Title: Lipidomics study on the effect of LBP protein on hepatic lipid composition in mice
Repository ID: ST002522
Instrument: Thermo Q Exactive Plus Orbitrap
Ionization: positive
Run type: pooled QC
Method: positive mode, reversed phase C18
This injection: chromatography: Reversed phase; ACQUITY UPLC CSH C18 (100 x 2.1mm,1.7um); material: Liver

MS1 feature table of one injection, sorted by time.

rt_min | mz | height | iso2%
14.04 | 973.701 | 5.1e5 | -
14.04 | 1190.379 | 4.9e5 | -
14.06 | 682.602 | 1.2e7 | 11
14.06 | 708.617 | 7.3e6 | 22
14.06 | 687.557 | 5.6e6 | -
14.06 | 713.573 | 4.4e6 | -
14.06 | 773.630 | 3.4e6 | -
14.06 | 569.458 | 1.7e6 | -
14.06 | 633.546 | 1.5e6 | -
14.06 | 760.648 | 9.5e5 | -
14.06 | 736.647 | 9.1e5 | -
14.06 | 680.623 | 6.9e5 | -
14.06 | 789.602 | 6.2e5 | -
14.06 | 782.632 | 6.1e5 | -
14.06 | 850.789 | 4.8e5 | -
14.06 | 787.670 | 4.7e5 | -
14.08 | 829.720 | 1.2e7 | 16
14.08 | 768.675 | 4.6e6 | 17
14.08 | 391.286 | 1.6e6 | -
14.08 | 563.446 | 1.5e6 | -
14.08 | 739.588 | 1.1e6 | -
14.08 | 268.701 | 1.1e6 | -
14.08 | 851.701 | 9.5e5 | -
14.08 | 685.577 | 9.2e5 | -
14.10 | 227.180 | 9.2e6 | -
14.10 | 1071.913 | 8.4e6 | 35
14.10 | 547.451 | 4.7e6 | -
14.10 | 214.173 | 4.5e6 | -
14.10 | 794.691 | 4.4e6 | 14
14.10 | 524.460 | 4.1e6 | -
14.10 | 659.561 | 2.9e6 | -
14.10 | 880.836 | 2.7e6 | -
14.10 | 241.196 | 2.4e6 | -
14.10 | 654.606 | 2.0e6 | -
14.10 | 734.632 | 1.9e6 | -
14.10 | 793.689 | 1.8e6 | -
14.10 | 563.425 | 1.7e6 | -
14.10 | 200.152 | 1.7e6 | -
14.10 | 573.466 | 1.4e6 | -
14.10 | 254.205 | 1.2e6 | -
14.10 | 215.181 | 1.1e6 | -
14.10 | 663.456 | 9.4e5 | -
14.10 | 541.463 | 9.4e5 | -
14.10 | 274.275 | 9.1e5 | -
14.10 | 266.998 | 8.4e5 | -
14.10 | 266.948 | 7.6e5 | -
14.10 | 941.724 | 7.5e5 | -
14.10 | 936.768 | 6.9e5 | -
14.10 | 619.530 | 6.5e5 | -
14.10 | 551.484 | 6.4e5 | -
14.10 | 857.760 | 6.4e5 | -
14.10 | 526.434 | 4.8e5 | -
14.12 | 523.453 | 2.6e6 | -
14.12 | 267.213 | 2.3e6 | -
14.12 | 968.743 | 1.5e6 | -
14.12 | 942.727 | 1.3e6 | -
14.12 | 885.791 | 1.2e6 | -
14.12 | 879.747 | 8.3e5 | -
14.12 | 300.146 | 8.2e5 | -
14.12 | 285.222 | 8.0e5 | -
14.12 | 570.462 | 8.0e5 | -
14.12 | 877.808 | 6.9e5 | -
14.12 | 462.149 | 6.5e5 | -
14.12 | 881.762 | 6.5e5 | -
14.12 | 875.791 | 6.5e5 | -
14.12 | 874.789 | 6.0e5 | -
14.12 | 280.164 | 5.4e5 | -
14.12 | 614.576 | 4.5e5 | -
14.14 | 301.543 | 1.6e6 | -
14.14 | 279.233 | 1.5e6 | -
14.14 | 705.583 | 1.2e6 | -
14.14 | 878.746 | 7.9e5 | -
14.16 | 672.630 | 5.1e6 | 10
14.16 | 799.645 | 1.9e6 | -
14.16 | 700.627 | 8.8e5 | -
14.18 | 650.648 | 5.6e6 | 13
14.18 | 681.583 | 6.6e5 | -
14.18 | 676.627 | 5.2e5 | -
14.20 | 658.614 | 7.2e6 | 9
14.20 | 746.633 | 1.8e6 | -
14.20 | 751.589 | 1.1e6 | -
14.23 | 636.632 | 9.9e6 | 10
14.23 | 618.622 | 3.7e6 | -
14.23 | 737.753 | 8.9e5 | -
14.23 | 723.737 | 8.1e5 | -
14.23 | 961.750 | 6.9e5 | -
14.24 | 624.632 | 1.1e7 | 10
14.24 | 835.604 | 7.7e6 | 24
14.24 | 842.706 | 5.4e6 | 20
14.24 | 646.615 | 4.0e6 | -
14.24 | 817.616 | 2.5e6 | -
14.24 | 203.665 | 1.3e6 | -
14.24 | 841.687 | 1.3e6 | -
14.24 | 909.720 | 1.1e6 | -
14.24 | 797.648 | 1.1e6 | -
14.24 | 887.618 | 8.0e5 | -
14.24 | 203.916 | 7.8e5 | -
14.24 | 203.672 | 7.1e5 | -
14.24 | 613.574 | 6.2e5 | -
14.24 | 796.639 | 5.3e5 | -
14.24 | 711.738 | 4.7e5 | -
14.24 | 772.649 | 4.4e5 | -
14.24 | 725.751 | 4.3e5 | -
14.27 | 833.588 | 5.4e5 | -
14.29 | 784.649 | 2.4e6 | 24
14.29 | 662.649 | 1.7e6 | -
14.29 | 789.605 | 1.5e6 | 17
14.29 | 758.633 | 1.2e6 | -
14.29 | 763.589 | 7.4e5 | -
14.29 | 644.638 | 6.4e5 | -
14.29 | 795.634 | 5.5e5 | -
14.29 | 805.579 | 4.2e5 | -
14.31 | 684.631 | 1.4e6 | -
14.31 | 944.744 | 1.3e6 | -
14.31 | 949.700 | 1.0e6 | -
14.33 | 690.641 | 1.8e6 | -
14.33 | 1443.409 | 6.8e5 | 88
14.33 | 524.461 | 4.8e5 | -
14.36 | 668.659 | 4.0e6 | 10
14.36 | 904.763 | 1.1e6 | -
14.36 | 527.485 | 4.4e5 | -
14.38 | 674.588 | 2.6e6 | 13
14.38 | 910.720 | 6.5e5 | -
14.38 | 558.561 | 5.0e5 | -
14.38 | 930.778 | 4.8e5 | -
14.38 | 810.666 | 4.3e5 | -
14.38 | 846.296 | 4.2e5 | -
14.40 | 536.579 | 1.1e7 | 9
14.40 | 737.753 | 5.7e6 | 14
14.40 | 723.738 | 5.4e6 | 16
14.40 | 1294.239 | 3.1e6 | 45
14.40 | 637.698 | 2.5e6 | 8
14.40 | 680.670 | 2.1e6 | -
14.40 | 623.685 | 1.9e6 | -
14.40 | 846.698 | 1.4e6 | 45
14.40 | 694.686 | 1.1e6 | 22
14.40 | 709.722 | 9.6e5 | -
14.40 | 650.649 | 7.9e5 | -
14.40 | 726.602 | 7.7e5 | -
14.40 | 681.691 | 7.0e5 | -
14.40 | 494.532 | 4.8e5 | -
14.40 | 935.737 | 4.4e5 | -
14.40 | 702.643 | 4.3e5 | -
14.42 | 696.618 | 1.6e6 | -
14.42 | 826.717 | 6.1e5 | -
14.42 | 984.771 | 4.2e5 | -
14.44 | 576.574 | 2.0e6 | -
14.44 | 701.573 | 6.2e5 | -
14.47 | 722.633 | 3.3e6 | 17
14.47 | 872.714 | 9.6e5 | -
14.47 | 624.632 | 6.5e5 | -
14.49 | 727.588 | 2.0e6 | -
14.49 | 605.552 | 1.6e6 | -
14.49 | 750.665 | 9.5e5 | -
14.49 | 482.956 | 6.8e5 | -
14.49 | 583.569 | 6.7e5 | -
14.49 | 922.729 | 6.2e5 | -
14.51 | 607.569 | 9.0e6 | 16
14.51 | 944.744 | 3.6e6 | 19
14.51 | 949.699 | 3.0e6 | 19
14.51 | 1272.134 | 1.7e6 | 38
14.51 | 965.674 | 8.5e5 | -
14.51 | 973.775 | 6.8e5 | -
14.51 | 748.649 | 6.6e5 | -
14.51 | 625.580 | 5.3e5 | -
14.51 | 753.604 | 4.7e5 | -
14.51 | 791.568 | 4.7e5 | -
14.54 | 699.593 | 4.1e6 | 11
14.54 | 694.638 | 4.1e6 | 28
14.54 | 341.306 | 2.6e6 | -
14.54 | 663.536 | 2.3e6 | 11
14.54 | 631.567 | 2.3e6 | -
14.54 | 670.637 | 2.2e6 | -
14.54 | 715.547 | 9.5e5 | -
14.54 | 591.574 | 5.9e5 | -
14.54 | 722.669 | 5.2e5 | -
14.54 | 1256.139 | 4.4e5 | -
14.56 | 819.596 | 4.6e5 | -
14.58 | 843.736 | 1.2e6 | 20
14.58 | 339.291 | 9.9e5 | -
14.58 | 754.653 | 6.3e5 | -
14.60 | 673.577 | 1.1e7 | 11
14.60 | 668.622 | 9.1e6 | -
14.60 | 1008.297 | 7.2e6 | 68
14.60 | 1007.294 | 6.4e6 | -
14.60 | 245.317 | 2.2e6 | -
14.60 | 245.067 | 2.2e6 | -
14.60 | 1022.309 | 2.1e6 | 70
14.60 | 245.566 | 2.1e6 | -
14.60 | 1021.310 | 1.7e6 | -
14.60 | 245.816 | 1.2e6 | -
14.60 | 689.551 | 1.2e6 | -
14.60 | 245.075 | 1.1e6 | -
14.60 | 245.325 | 1.1e6 | -
14.60 | 245.575 | 1.0e6 | -
14.60 | 268.979 | 9.1e5 | -
14.60 | 633.584 | 9.0e5 | -
14.60 | 369.338 | 7.5e5 | -
14.60 | 344.977 | 6.3e5 | -
14.60 | 245.824 | 5.9e5 | -
14.60 | 288.923 | 5.4e5 | -
14.60 | 226.953 | 4.8e5 | -
14.60 | 341.110 | 4.3e5 | -
14.63 | 760.648 | 1.6e6 | -
14.63 | 765.606 | 1.0e6 | -
14.63 | 299.063 | 8.8e5 | -
14.63 | 965.259 | 6.8e5 | 68
14.65 | 538.477 | 1.3e6 | -
14.65 | 683.598 | 1.2e6 | -
14.65 | 301.543 | 7.3e5 | -
14.65 | 678.643 | 5.5e5 | -
14.67 | 634.652 | 1.6e6 | -
14.67 | 720.654 | 5.7e5 | -
14.67 | 656.635 | 4.8e5 | -
14.67 | 725.608 | 4.6e5 | -
14.70 | 944.744 | 2.1e6 | -
14.70 | 950.703 | 1.0e6 | -
14.70 | 786.664 | 8.5e5 | -
14.70 | 997.778 | 8.3e5 | -
14.70 | 791.620 | 5.2e5 | -
14.70 | 803.621 | 4.2e5 | -
14.72 | 975.716 | 3.7e6 | -
14.72 | 638.648 | 2.2e6 | -
14.72 | 657.583 | 1.5e6 | 11
14.72 | 660.630 | 1.2e6 | -
14.72 | 998.789 | 1.1e6 | -
14.72 | 991.690 | 1.1e6 | -
14.72 | 635.601 | 8.8e5 | -
14.72 | 798.667 | 6.8e5 | -
14.72 | 652.627 | 6.4e5 | -
14.74 | 970.760 | 4.7e6 | -
14.74 | 608.637 | 1.9e6 | -
14.74 | 630.620 | 6.2e5 | -
14.77 | 699.596 | 1.2e6 | -
14.77 | 694.638 | 1.1e6 | -
14.77 | 676.665 | 6.3e5 | -
14.77 | 698.646 | 5.1e5 | -
14.79 | 1517.429 | 5.9e5 | -
14.81 | 684.617 | 1.3e6 | -
14.81 | 996.775 | 1.1e6 | -
14.81 | 891.710 | 8.7e5 | -
14.81 | 886.756 | 8.4e5 | -
14.81 | 690.582 | 5.0e5 | -
14.81 | 689.573 | 4.7e5 | -
14.83 | 751.769 | 8.7e6 | 14
14.83 | 737.753 | 8.2e6 | 14
14.83 | 710.633 | 3.2e6 | 19
14.83 | 1300.288 | 2.5e6 | -
14.83 | 694.686 | 2.2e6 | -
14.83 | 695.707 | 1.8e6 | -
14.83 | 723.737 | 1.4e6 | -
14.83 | 708.701 | 8.9e5 | -
14.83 | 910.756 | 8.6e5 | -
14.83 | 1001.732 | 8.6e5 | -
14.83 | 715.589 | 8.1e5 | -
14.83 | 709.698 | 8.1e5 | -
14.83 | 614.627 | 5.4e5 | -
14.83 | 734.600 | 4.7e5 | -
14.86 | 1322.270 | 8.9e6 | 45
14.86 | 688.604 | 2.7e6 | 12
14.86 | 740.617 | 1.6e6 | -
14.86 | 764.679 | 1.0e6 | -
14.86 | 1392.248 | 6.7e5 | -
14.86 | 915.706 | 6.4e5 | -
14.86 | 750.568 | 5.1e5 | -
14.86 | 1391.245 | 4.6e5 | -
14.86 | 730.590 | 4.4e5 | -
14.88 | 736.649 | 4.2e6 | 27
14.88 | 741.604 | 1.6e6 | -
14.88 | 922.758 | 6.0e5 | -
14.88 | 880.765 | 4.9e5 | -
14.93 | 911.734 | 2.5e6 | -
14.93 | 1467.256 | 4.4e5 | -
14.95 | 882.737 | 8.3e6 | 21
14.95 | 896.751 | 6.0e6 | 22
14.95 | 906.779 | 4.7e6 | 19
14.95 | 936.769 | 3.7e6 | -
14.95 | 279.160 | 2.7e6 | -
14.95 | 941.726 | 1.9e6 | -
14.95 | 1612.237 | 1.8e6 | 58
14.95 | 932.794 | 1.3e6 | -
14.95 | 654.625 | 1.3e6 | -
14.95 | 806.691 | 1.2e6 | -
14.95 | 832.706 | 7.9e5 | 25
14.95 | 507.349 | 6.9e5 | -
14.95 | 205.087 | 6.4e5 | -
14.95 | 862.696 | 5.8e5 | -
14.95 | 210.420 | 5.0e5 | -
14.97 | 839.669 | 1.0e7 | -
14.97 | 833.587 | 9.6e6 | 23
14.97 | 203.161 | 4.5e6 | -
14.97 | 868.721 | 3.5e6 | 28
14.97 | 855.688 | 3.3e6 | 19
14.97 | 713.554 | 3.3e6 | -
14.97 | 535.381 | 3.2e6 | -
14.97 | 467.318 | 3.1e6 | -
14.97 | 645.491 | 3.0e6 | -
14.97 | 203.412 | 2.7e6 | -
14.97 | 603.444 | 2.7e6 | -
14.97 | 203.168 | 2.5e6 | -
14.97 | 399.255 | 2.4e6 | -
14.97 | 577.428 | 2.3e6 | -
14.97 | 509.365 | 2.2e6 | -
14.97 | 591.444 | 1.9e6 | -
14.97 | 441.302 | 1.9e6 | -
14.97 | 876.804 | 1.8e6 | -
14.97 | 455.318 | 1.8e6 | -
14.97 | 523.381 | 1.7e6 | -
14.97 | 237.113 | 1.6e6 | -
14.97 | 203.418 | 1.6e6 | -
14.97 | 853.686 | 1.6e6 | -
14.97 | 854.685 | 1.4e6 | -
14.97 | 301.544 | 1.4e6 | -
14.97 | 671.508 | 1.4e6 | -
14.97 | 854.702 | 1.3e6 | -
14.97 | 373.239 | 1.3e6 | -
14.97 | 659.508 | 1.3e6 | -
14.97 | 806.576 | 1.1e6 | -
14.97 | 204.400 | 1.0e6 | -
14.97 | 331.192 | 1.0e6 | -
14.97 | 874.791 | 9.7e5 | -
14.97 | 387.254 | 9.4e5 | -
14.97 | 327.306 | 8.7e5 | -
14.97 | 699.538 | 8.5e5 | -
14.97 | 885.600 | 8.2e5 | -
14.97 | 251.129 | 8.1e5 | -
14.97 | 763.605 | 7.6e5 | -
14.97 | 245.227 | 7.4e5 | -
14.97 | 575.413 | 7.2e5 | -
14.97 | 777.622 | 6.9e5 | -
14.97 | 259.243 | 6.9e5 | -
14.97 | 210.169 | 6.8e5 | -
14.97 | 521.365 | 6.7e5 | -
14.97 | 204.651 | 6.5e5 | -
14.97 | 481.334 | 6.3e5 | -
14.97 | 739.569 | 6.2e5 | -
14.97 | 881.764 | 6.1e5 | -
14.97 | 787.669 | 6.0e5 | -
14.97 | 204.406 | 5.8e5 | -
14.97 | 341.322 | 5.5e5 | -
14.97 | 319.192 | 5.5e5 | -
14.97 | 263.129 | 5.2e5 | -
14.97 | 477.448 | 5.2e5 | -
14.97 | 875.574 | 4.8e5 | -
14.97 | 610.544 | 4.7e5 | -
14.97 | 909.720 | 4.5e5 | -
14.97 | 902.822 | 4.5e5 | -
14.97 | 210.175 | 4.4e5 | -
14.99 | 1438.979 | 4.5e5 | -
15.03 | 760.648 | 1.6e6 | -
15.03 | 765.606 | 6.4e5 | -
15.03 | 1041.778 | 5.2e5 | -
15.06 | 977.731 | 9.2e6 | 20
15.06 | 945.697 | 1.3e6 | 22
15.06 | 994.709 | 1.3e6 | 36
15.06 | 917.724 | 9.4e5 | -
15.06 | 1056.871 | 8.9e5 | -
15.06 | 913.774 | 7.1e5 | -
15.06 | 1014.800 | 6.4e5 | -
15.06 | 968.772 | 6.4e5 | -
15.06 | 661.469 | 5.0e5 | -
15.08 | 1000.805 | 3.5e6 | -
15.08 | 1464.996 | 2.5e6 | -
15.08 | 990.760 | 1.4e6 | -
15.08 | 820.603 | 8.9e5 | -
15.08 | 1488.997 | 7.4e5 | -
15.10 | 664.664 | 4.4e6 | 11
15.10 | 686.645 | 3.2e6 | -
15.10 | 1003.747 | 1.9e6 | -
15.10 | 813.683 | 1.6e6 | -
15.10 | 646.653 | 1.5e6 | -
15.10 | 774.664 | 1.1e6 | -
15.10 | 962.786 | 6.4e5 | -
15.10 | 779.621 | 5.3e5 | -
15.10 | 883.728 | 5.2e5 | -
15.10 | 919.683 | 5.2e5 | -
15.12 | 213.165 | 3.1e6 | -
15.12 | 838.696 | 2.8e6 | -
15.12 | 674.645 | 2.7e6 | -
15.12 | 201.165 | 2.2e6 | -
15.12 | 553.498 | 2.1e6 | -
15.12 | 552.492 | 1.9e6 | -
15.12 | 597.491 | 1.1e6 | -
15.12 | 819.650 | 1.0e6 | 22
15.12 | 227.180 | 1.0e6 | -
15.12 | 843.650 | 9.5e5 | -
15.12 | 793.635 | 8.2e5 | -
15.12 | 855.747 | 7.1e5 | -
15.12 | 1469.949 | 6.9e5 | -
15.12 | 551.485 | 5.8e5 | -
15.15 | 1515.011 | 7.6e6 | 40
15.15 | 652.663 | 6.1e6 | -
15.15 | 862.753 | 3.1e6 | -
15.15 | 647.507 | 2.7e6 | -
15.15 | 762.664 | 2.2e6 | -
15.15 | 867.707 | 2.2e6 | -
15.15 | 1519.966 | 1.9e6 | 49
15.15 | 1497.984 | 1.8e6 | 37
15.15 | 600.510 | 1.8e6 | -
15.15 | 914.727 | 1.5e6 | -
